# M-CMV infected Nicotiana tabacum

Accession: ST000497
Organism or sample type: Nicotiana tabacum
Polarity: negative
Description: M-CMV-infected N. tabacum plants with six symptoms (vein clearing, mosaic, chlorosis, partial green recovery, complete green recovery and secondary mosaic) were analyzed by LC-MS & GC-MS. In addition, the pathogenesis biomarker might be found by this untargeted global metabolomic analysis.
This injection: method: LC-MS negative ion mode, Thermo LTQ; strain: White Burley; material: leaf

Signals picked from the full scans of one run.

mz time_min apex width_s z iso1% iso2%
819.7 5.73 2.7e4 9 1 57 26
697.0 5.74 1.2e4 3 1 58 -
711.2 5.74 3.1e4 2 - - -
653.4 5.74 3.1e4 1 - - -
394.8 5.74 2.6e4 1 - - -
923.0 5.74 1.2e4 8 - - -
277.4 5.74 9.0e3 2 1 17 -
599.4 5.75 2.7e4 2 1 41 -
637.7 5.76 2.6e4 2 1 54 22
525.5 5.76 1.6e4 2 1 25 -
308.6 5.76 8.8e3 2 - - -
318.6 5.76 1.7e6 2 1 19 2
317.7 5.76 4.3e5 2 - - -
743.6 5.76 3.3e4 5 - - -
675.9 5.76 2.3e4 2 - - -
677.4 5.76 1.5e4 2 - - -
594.2 5.76 1.1e4 2 - - -
664.5 5.76 1.1e4 2 1 54 -
764.5 5.76 1.0e4 2 1 62 -
703.6 5.76 9.9e3 3 1 39 -
316.7 5.77 6.7e4 2 - - -
676.5 5.77 2.1e4 2 - - -
636.9 5.77 1.9e4 2 - - -
352.5 5.77 1.3e4 3 - - -
593.5 5.77 1.1e4 2 - - -
452.5 5.77 9.4e3 2 1 29 -
661.8 5.77 8.8e3 5 1 52 -
387.5 5.77 7.8e3 2 - - -
791.7 5.78 1.5e4 9 - - -
941.6 5.79 1.0e4 12 1 42 -
667.6 5.79 9.6e3 6 1 41 -
350.7 5.79 1.4e4 2 - - -
923.4 5.79 1.4e4 4 - - -
680.8 5.79 1.3e4 9 1 50 -
772.7 5.79 8.6e3 3 - - -
283.4 5.80 2.1e6 2 1 17 2
567.0 5.80 8.3e4 2 1 35 -
459.6 5.80 1.2e4 15 1 48 -
329.0 5.80 1.1e4 3 - - -
277.4 5.80 1.0e4 2 - - -
